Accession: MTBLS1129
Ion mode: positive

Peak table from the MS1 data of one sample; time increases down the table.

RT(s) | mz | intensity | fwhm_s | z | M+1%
10 | 279.092 | 6.7e3 | 6 | - | -
12 | 236.995 | 4.7e3 | 3 | - | -
15 | 255.945 | 9.2e3 | 4 | - | -
15 | 218.151 | 1.6e4 | 6 | 1 | 17
16 | 272.933 | 5.4e3 | 7 | - | -
16 | 162.005 | 4.4e3 | 11 | - | -
16 | 220.023 | 6.4e3 | 7 | - | -
16 | 255.942 | 9.4e3 | 4 | - | -
17 | 203.221 | 1.0e4 | 2 | - | -
17 | 272.936 | 5.1e3 | 2 | - | -
17 | 236.995 | 4.2e3 | 2 | - | -
17 | 129.136 | 5.9e3 | 2 | - | -
17 | 263.659 | 4.2e3 | 2 | - | -
17 | 146.162 | 5.4e3 | 2 | - | -
17 | 112.110 | 4.3e3 | 2 | - | -
18 | 190.073 | 4.8e3 | 2 | - | -
18 | 187.055 | 2.1e4 | 2 | 1 | 21
18 | 257.975 | 1.5e4 | 3 | - | -
18 | 244.165 | 7.9e3 | 2 | - | -
18 | 202.628 | 6.4e3 | 2 | - | -
18 | 126.996 | 6.4e3 | 1 | - | -
18 | 168.023 | 5.5e3 | 2 | - | -
18 | 212.112 | 4.1e3 | 2 | - | -
18 | 341.193 | 3.0e4 | 2 | - | -
18 | 112.005 | 2.2e4 | 2 | - | -
18 | 223.987 | 2.1e4 | 1 | - | -
18 | 111.009 | 2.0e4 | 2 | - | -
18 | 151.033 | 1.8e4 | 2 | 1 | 16
18 | 109.074 | 1.7e4 | 2 | - | -
18 | 82.012 | 1.7e4 | 2 | - | -
18 | 204.134 | 1.6e4 | 2 | - | -
18 | 260.010 | 1.6e4 | 2 | - | -
18 | 95.058 | 1.5e4 | 2 | - | -
18 | 178.121 | 1.4e4 | 1 | - | -
18 | 126.100 | 1.4e4 | 2 | - | -
18 | 169.044 | 1.3e4 | 1 | - | -
18 | 242.999 | 1.2e4 | 1 | - | -
18 | 239.966 | 1.2e4 | 2 | - | -
18 | 213.097 | 1.1e4 | 2 | - | -
18 | 198.938 | 1.1e4 | 2 | 1 | 20
18 | 146.028 | 1.0e4 | 2 | - | -
18 | 182.087 | 8.8e3 | 1 | - | -
18 | 195.086 | 8.3e3 | 2 | - | -
18 | 186.632 | 7.5e3 | 1 | - | -
18 | 145.006 | 6.5e3 | 2 | - | -
18 | 168.564 | 5.8e3 | 3 | - | -
18 | 323.092 | 5.5e3 | 2 | - | -
18 | 300.073 | 4.5e3 | 2 | - | -
18 | 262.007 | 4.2e3 | 2 | - | -
19 | 215.089 | 2.3e4 | 2 | - | -
19 | 129.100 | 1.2e4 | 2 | - | -
19 | 372.262 | 1.2e4 | 1 | - | -
19 | 398.216 | 1.0e4 | 2 | - | -
19 | 216.947 | 4.3e3 | 2 | - | -
19 | 363.176 | 5.9e3 | 1 | - | -
19 | 298.189 | 4.3e3 | 2 | - | -
19 | 420.971 | 2.2e4 | 1 | - | -
19 | 389.019 | 2.2e4 | 1 | - | -
19 | 321.033 | 1.1e4 | 1 | - | -
19 | 337.009 | 1.1e4 | 1 | - | -
19 | 524.997 | 7.7e3 | 1 | - | -
19 | 424.897 | 4.1e3 | 2 | - | -
20 | 510.950 | 3.0e4 | 2 | 1 | 11
20 | 546.990 | 2.8e4 | 1 | - | -
20 | 200.039 | 2.7e4 | 2 | 1 | 7
20 | 320.869 | 2.4e4 | 1 | - | -
20 | 304.894 | 2.1e4 | 1 | - | -
20 | 291.013 | 2.0e4 | 1 | - | -
20 | 663.065 | 1.7e4 | 1 | - | -
20 | 360.999 | 1.6e4 | 2 | - | -
20 | 630.956 | 1.6e4 | 2 | - | -
20 | 158.962 | 1.5e4 | 2 | - | -
20 | 336.844 | 1.5e4 | 2 | - | -
20 | 426.989 | 1.3e4 | 1 | - | -
20 | 595.079 | 1.3e4 | 1 | - | -
20 | 189.158 | 1.2e4 | 2 | - | -
20 | 679.038 | 1.2e4 | 1 | - | -
20 | 351.988 | 1.1e4 | 1 | - | -
20 | 178.057 | 1.1e4 | 2 | - | -
20 | 556.946 | 1.0e4 | 1 | - | -
20 | 580.938 | 9.8e3 | 1 | - | -
20 | 411.015 | 9.3e3 | 1 | - | -
20 | 471.134 | 9.1e3 | 2 | - | -
20 | 475.075 | 8.6e3 | 1 | - | -
20 | 662.901 | 8.4e3 | 2 | - | -
20 | 452.092 | 8.1e3 | 1 | - | -
20 | 698.941 | 8.1e3 | 1 | - | -
20 | 611.049 | 8.0e3 | 1 | - | -
20 | 614.982 | 7.8e3 | 1 | - | -
20 | 456.844 | 7.6e3 | 1 | - | -
20 | 440.871 | 7.3e3 | 1 | - | -
20 | 436.945 | 7.3e3 | 1 | - | -
20 | 463.028 | 5.2e3 | 1 | - | -
20 | 426.824 | 2.9e4 | 1 | 3 | 121
20 | 387.005 | 2.8e4 | 1 | - | -
20 | 276.872 | 2.5e4 | 1 | - | -
20 | 562.801 | 2.5e4 | 1 | - | -
20 | 378.901 | 2.4e4 | 1 | - | -
20 | 342.861 | 2.3e4 | 1 | - | -
20 | 594.912 | 2.2e4 | 1 | - | -
